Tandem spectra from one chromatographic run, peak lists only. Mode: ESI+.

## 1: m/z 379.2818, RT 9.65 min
strong (>30%): 379.280
medium (5-30%): 165.004 236.056 323.139 336.175 337.175 341.161 355.224 377.152

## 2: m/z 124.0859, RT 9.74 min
strong (>30%): 124.085
medium (5-30%): 83.058

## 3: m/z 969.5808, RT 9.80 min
strong (>30%): 969.584
medium (5-30%): 145.095 147.054 235.991 248.887 323.005 347.091 397.883 423.247 425.293 441.275 445.222 451.331 587.478 594.206 598.972 603.211 681.448 690.349 713.385 724.082 828.368

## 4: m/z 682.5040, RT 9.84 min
strong (>30%): 682.502
medium (5-30%): 93.065 98.971 120.084 123.101 145.096 147.079 156.094 173.132 185.130 209.121 220.139 232.946 313.255 333.180 389.218 433.304 437.196 508.258 509.426 584.872 636.244

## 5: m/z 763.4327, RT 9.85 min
strong (>30%): 281.174 519.404
medium (5-30%): 95.086 111.078 181.085 207.137 282.182 313.274 507.199 520.407 537.416 538.420 641.446
weak (<5%): 249.149 539.286 761.481

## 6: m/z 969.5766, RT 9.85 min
strong (>30%): 969.577
medium (5-30%): 807.529 871.532
weak (<5%): 119.084 149.097 163.148 321.326 389.243 405.145 415.168 498.374 507.395 555.265 568.342 588.475 618.290 627.259 659.377 686.476 713.243 714.347 715.360

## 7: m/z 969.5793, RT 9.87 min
strong (>30%): 969.575
medium (5-30%): 184.120 201.033 405.132 514.714 552.279 553.252 713.303 713.340 807.360 807.520
weak (<5%): 97.018 333.231 396.149 471.175 508.411 579.389 606.483 645.486 695.433 919.497 966.924

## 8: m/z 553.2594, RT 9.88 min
strong (>30%): 553.257
medium (5-30%): 114.059 161.094 225.131 248.173 259.160 274.887 296.097 322.143 335.150 341.150 380.982 401.136 464.054 478.881 492.276 513.270 513.341 514.277 522.138
weak (<5%): 115.956 347.216

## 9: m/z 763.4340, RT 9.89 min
strong (>30%): 281.175 519.412
medium (5-30%): 79.060 93.068 95.083 97.102 111.110 223.138 273.189 282.171 314.269 357.245 431.048 455.182 520.374 521.409 532.257 537.434 539.232 608.271 697.455 717.303

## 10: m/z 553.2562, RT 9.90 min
strong (>30%): 553.258
medium (5-30%): 237.146 261.183 293.921 343.662 347.206 374.028 388.125 506.185 513.288 527.991 550.328 550.434
weak (<5%): 324.156 367.280 467.201 471.387 514.277 536.995

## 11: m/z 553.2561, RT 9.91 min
strong (>30%): 553.257
medium (5-30%): 152.007 158.963 215.122 309.131 335.143 358.225 402.206 405.073 419.182 456.431 456.992 511.184 513.287 529.511 531.755 533.400 550.252 551.258
weak (<5%): 438.244 519.151 538.273

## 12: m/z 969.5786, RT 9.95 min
strong (>30%): 969.575
medium (5-30%): 149.125 270.183 277.179 336.171 376.248 389.225 489.269 495.417 537.768 539.251 540.251 561.229 567.141 593.274 623.283 715.377 798.991 807.536 830.729 921.613 941.526

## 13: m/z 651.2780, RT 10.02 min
strong (>30%): 651.280
medium (5-30%): 302.138 392.169 421.219 427.147 446.228 472.230 475.221 481.234 499.198 523.399 564.242 573.244 574.249 593.272 594.267 594.292 601.253 633.282 634.271
weak (<5%): 501.194 517.224

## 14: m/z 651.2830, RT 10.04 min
strong (>30%): 573.250 633.250 651.274
medium (5-30%): 367.266 377.211 444.190 462.206 465.220 473.198 473.243 473.276 518.224 524.429 527.369 574.227 574.245 592.262 634.284 635.268 647.479 648.474 649.265

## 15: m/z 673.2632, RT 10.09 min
strong (>30%): 673.267
medium (5-30%): 133.088 135.112 181.157 191.109 545.386 552.221 597.247 597.281 613.251 624.297 625.286 631.273 655.228 667.689 669.501 670.964 671.452
weak (<5%): 307.159 399.791 415.198 642.258

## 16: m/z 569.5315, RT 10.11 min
strong (>30%): 569.531
medium (5-30%): 320.752 331.307 409.242 499.246 509.231 531.399 544.246
weak (<5%): 83.094 133.035 270.779 283.250 295.279 311.275 483.196 499.206 499.358 500.242 528.260 549.427 550.276 567.382

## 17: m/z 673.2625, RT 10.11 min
strong (>30%): 673.264
medium (5-30%): 85.056 155.118 162.998 185.042 203.185 223.150 240.148 293.085 313.178 349.292 354.238 413.304 448.288 467.275 488.314 532.325 545.403 591.001 613.238 641.243 671.057

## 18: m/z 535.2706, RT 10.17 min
strong (>30%): 535.270
medium (5-30%): 418.205 419.189 419.221 433.195 434.239 435.249 436.259 447.219 507.269 533.257
weak (<5%): 209.120 236.130 324.152 404.197 406.215 432.193 433.147 433.240 434.205 483.695 508.273

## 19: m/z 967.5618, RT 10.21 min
strong (>30%): 967.562
medium (5-30%): 83.042 120.985 155.108 167.050 176.033 179.146 243.080 291.207 313.082 316.119 332.192 374.114 421.146 549.284 601.485 659.306 659.368 660.320 711.323 882.336 965.514

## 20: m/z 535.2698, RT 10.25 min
strong (>30%): 535.271
medium (5-30%): 404.201 420.232 433.206 434.239 435.257 447.216 448.215 507.279
weak (<5%): 403.191 405.205 406.205 417.206 418.183 419.231 431.199 433.242 436.256 448.258 462.238 506.232 508.281

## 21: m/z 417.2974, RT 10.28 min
strong (>30%): 417.297
medium (5-30%): 105.070 380.911 399.275 400.268

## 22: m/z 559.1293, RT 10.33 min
strong (>30%): 559.131
medium (5-30%): 223.058 225.066 269.000 357.062 372.095 373.106 375.073 535.272 557.424
weak (<5%): 177.053 183.039 204.184 227.046 301.055 306.232 332.100 355.072 355.265 367.285 374.102 453.280

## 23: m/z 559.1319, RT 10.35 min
strong (>30%): 559.134
medium (5-30%): 130.094 223.065 224.063 247.094 265.247 270.061 301.063 303.028 358.064 371.089 372.106 373.088 430.830 489.722 521.145 530.241 557.241 557.415
weak (<5%): 326.224 526.378 556.316

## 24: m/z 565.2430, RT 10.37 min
strong (>30%): 565.242
medium (5-30%): 125.035 217.016 287.151 321.130 323.145 343.803 347.129 383.159 389.207 406.212 432.773 434.244 435.348 473.243 474.943 477.101 502.230 503.243 505.225 557.705 562.378

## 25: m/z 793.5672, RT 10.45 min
strong (>30%): 793.566
weak (<5%): 131.085 137.134 166.121 173.007 191.051 211.093 243.072 265.080 275.051 335.241 377.162 414.928 554.681 609.214 630.497 665.443 671.449 706.292 770.925 791.450 791.604

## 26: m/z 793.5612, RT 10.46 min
strong (>30%): 793.563
medium (5-30%): 173.985 359.238
weak (<5%): 89.066 121.098 237.146 291.995 308.079 317.246 389.224 433.314 436.665 482.181 485.378 522.356 569.292 636.830 685.205 700.122 713.481 741.513 789.617

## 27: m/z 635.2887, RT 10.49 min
strong (>30%): 474.204 575.269 635.289
medium (5-30%): 95.047 178.884 236.032 421.249 431.096 431.178 432.193 433.199 447.219 448.222 473.239 475.211 547.227 547.262 548.271 575.330 577.276 616.489 632.458

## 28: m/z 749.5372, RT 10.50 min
strong (>30%): 749.539
medium (5-30%): 259.210 507.407
weak (<5%): 149.092 221.146 241.197 277.220 282.281 314.105 314.279 497.252 539.292 563.966 588.478 589.496 590.492 605.416 605.507 694.494 696.134 728.541 747.593

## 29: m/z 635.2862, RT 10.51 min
strong (>30%): 635.286
medium (5-30%): 575.263 576.265
weak (<5%): 403.172 417.208 419.227 431.180 433.203 434.198 446.203 447.215 448.227 459.182 460.230 461.197 474.195 475.214 501.231 547.236 548.242 607.285 608.284

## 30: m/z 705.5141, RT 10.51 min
strong (>30%): 705.513
weak (<5%): 95.085 212.068 223.054 239.093 243.209 265.145 338.200 368.021 403.183 439.219 462.975 476.779 484.378 487.297 523.368 580.786 597.358 598.206 658.256 685.535 686.570

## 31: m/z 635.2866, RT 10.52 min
strong (>30%): 635.285
medium (5-30%): 404.197 417.203 431.184 445.204 447.216 473.198 474.206 475.215 519.221 547.243 575.260 576.268 577.284 607.297
weak (<5%): 432.231 446.217 476.220 477.217 501.214 548.264 632.437

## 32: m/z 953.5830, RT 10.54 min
strong (>30%): 953.583
medium (5-30%): 121.069 181.077 259.205 313.273 317.183 333.244 405.107 535.278 551.136 589.481 593.382 658.294 659.353 659.405 660.363 675.252 697.336 698.357 835.266 893.476
weak (<5%): 224.128

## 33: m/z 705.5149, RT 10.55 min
strong (>30%): 705.508
medium (5-30%): 225.260 226.950
weak (<5%): 81.032 133.104 151.042 373.306 401.968 437.347 458.232 463.227 477.216 493.274 521.237 536.236 568.985 608.260 662.844 664.461 675.505 692.539 702.578

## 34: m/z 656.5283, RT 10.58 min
strong (>30%): 656.530
medium (5-30%): 89.063 133.085 177.116 191.104 221.150 258.115 282.104 299.117 322.944 342.310 357.291 430.309 469.331 497.858 529.396 595.440 617.459 631.016 639.531 640.477 654.337

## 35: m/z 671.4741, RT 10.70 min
strong (>30%): 123.043 210.944 265.159 341.015 373.017 379.202 403.171 431.318 436.306 437.265 447.106 483.372 503.986 516.961 525.396 528.130 547.385 611.391 629.443 644.237 668.523 669.391

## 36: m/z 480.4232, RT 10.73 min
strong (>30%): 85.098 133.086 463.390 464.396
medium (5-30%): 123.127 160.987 161.119 179.071 197.104 284.002 349.178 357.329 392.856 394.967 411.250 463.466 465.411 478.435

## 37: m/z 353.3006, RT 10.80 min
strong (>30%): 353.303
medium (5-30%): 94.046 97.100 113.027 121.070 138.090 185.170 188.877 194.962 215.997 313.247 313.291 316.130 331.296 332.312

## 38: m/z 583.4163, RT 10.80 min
strong (>30%): 583.422
medium (5-30%): 177.059 241.210 296.822 298.123 360.264 368.406 418.746 460.219
weak (<5%): 97.100 282.064 292.260 322.978 353.760 354.058 354.921 357.807 503.126 545.725 576.096 581.378

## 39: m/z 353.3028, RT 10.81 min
strong (>30%): 353.301
medium (5-30%): 107.064 121.103 131.090 233.116 331.303
weak (<5%): 129.075 131.940 149.136 163.142 203.001 208.099 215.112 223.207 231.213 257.104 277.929 287.110 312.785 315.320 332.312 351.171

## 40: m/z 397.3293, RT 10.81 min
strong (>30%): 397.328
medium (5-30%): 123.037 140.983 187.093 204.173 251.133 319.087 378.258

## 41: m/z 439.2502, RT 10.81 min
strong (>30%): 439.246
medium (5-30%): 93.068 123.122 163.144 179.004 203.179 217.197 291.232 361.047 375.367 437.223

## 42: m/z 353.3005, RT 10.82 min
strong (>30%): 353.302
medium (5-30%): 314.295 323.132 331.302 332.299 351.179
weak (<5%): 97.046 117.070 131.096 132.973 149.091 223.086 236.097 241.203 256.109 293.267 295.277 296.294 319.103 323.656 337.117 347.294

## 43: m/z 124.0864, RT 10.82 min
strong (>30%): 124.085
medium (5-30%): 83.064

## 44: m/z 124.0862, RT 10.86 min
strong (>30%): 124.088
medium (5-30%): 116.969

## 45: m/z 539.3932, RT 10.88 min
strong (>30%): 539.391
medium (5-30%): 308.120 426.303 477.206 496.290
weak (<5%): 80.947 143.082 195.048 240.245 282.258 313.273 437.200 477.000 508.207 536.322

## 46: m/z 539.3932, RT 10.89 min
strong (>30%): 539.393
medium (5-30%): 113.138 125.029 184.889 194.092 223.063 233.225 351.303 352.963 423.952 449.157 479.368 483.342 536.561 537.533
weak (<5%): 447.212 537.263

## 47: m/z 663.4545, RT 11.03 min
strong (>30%): 495.270 551.331 663.445
medium (5-30%): 163.909 196.088 215.029 218.069 291.040 307.111 327.079 341.350 383.137 385.148 439.201 495.349 496.265 552.341 607.414 608.386 608.426 660.280 661.464

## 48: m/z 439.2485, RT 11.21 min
strong (>30%): 439.249
medium (5-30%): 161.128 187.147 265.108 274.903 331.216 352.671 390.209
weak (<5%): 184.884 309.159 369.322 369.837 396.399 403.839

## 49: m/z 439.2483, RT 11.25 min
strong (>30%): 439.251
medium (5-30%): 87.976 247.993 265.134 349.297 352.667 389.716
weak (<5%): 349.240 421.849 424.129 437.200

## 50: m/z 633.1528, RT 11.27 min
strong (>30%): 633.148
medium (5-30%): 224.066 226.042 227.040 270.073 285.023 285.049 285.988 299.060 356.073 357.074 372.117 373.093 384.967 445.338 581.797 621.601
weak (<5%): 225.041 274.084 344.015 371.105 571.478

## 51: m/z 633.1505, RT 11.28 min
strong (>30%): 633.148
medium (5-30%): 356.073 357.063
weak (<5%): 167.067 201.161 207.025 223.068 226.063 244.015 252.965 268.978 277.205 286.016 359.027 360.063 372.104 373.098 395.241 447.119 576.604 602.483 631.456

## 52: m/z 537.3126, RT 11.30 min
strong (>30%): 537.309
medium (5-30%): 351.241 370.678 471.154 487.963 518.426 535.255
weak (<5%): 178.013 424.803 433.094 479.378 519.677

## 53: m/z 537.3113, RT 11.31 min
strong (>30%): 537.312
medium (5-30%): 97.027 178.158 192.110 233.018 293.136 321.047 337.288 363.133 401.317 476.884 481.862 503.410 509.526 517.345 535.383 535.430
weak (<5%): 177.109 191.057 381.008 439.200 481.351

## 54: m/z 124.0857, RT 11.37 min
strong (>30%): 124.086
medium (5-30%): 123.084 124.037

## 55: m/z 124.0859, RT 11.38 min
strong (>30%): 124.086
weak (<5%): 83.061

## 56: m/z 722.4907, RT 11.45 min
strong (>30%): 685.434 686.442
medium (5-30%): 327.075 328.076 383.139 439.204 495.272 497.279 551.327 552.332 607.387 608.401 609.400 663.452 664.454
weak (<5%): 408.798 440.198 667.770 687.612

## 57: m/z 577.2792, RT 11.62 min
strong (>30%): 503.247 577.275
medium (5-30%): 95.087 101.067 211.066 216.002 320.262 390.172 420.248 421.246 443.375 445.211 458.187 461.197 475.246 493.270 499.816 504.242 516.464 521.249 549.290 550.299

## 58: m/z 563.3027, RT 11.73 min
strong (>30%): 563.303
medium (5-30%): 184.111 332.119 405.209 418.187 419.217 420.242 433.213 433.239 434.220 434.240 435.217 435.260 447.225 448.217 460.222 461.230 503.239 534.260 535.263 535.315 536.315

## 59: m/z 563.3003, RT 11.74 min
strong (>30%): 563.302
medium (5-30%): 419.222 447.218
weak (<5%): 390.181 403.200 404.205 405.205 406.212 418.213 420.233 433.197 433.236 434.241 435.244 436.253 448.219 448.263 449.219 461.228 507.277 535.272 535.308

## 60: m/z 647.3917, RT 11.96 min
strong (>30%): 647.392
medium (5-30%): 185.888 285.816 571.286 645.457
weak (<5%): 274.949 313.266 333.208 342.771 363.168 395.138 406.931 438.209 463.283 466.365 498.344 517.248 519.398 557.816 561.211 644.554 645.561

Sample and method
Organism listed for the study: Citrus sinensis
Mass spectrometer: maXis 4G
Preparation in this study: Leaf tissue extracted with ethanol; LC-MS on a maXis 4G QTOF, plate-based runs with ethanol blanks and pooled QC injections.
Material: leaf
Extract: ethanol
Project: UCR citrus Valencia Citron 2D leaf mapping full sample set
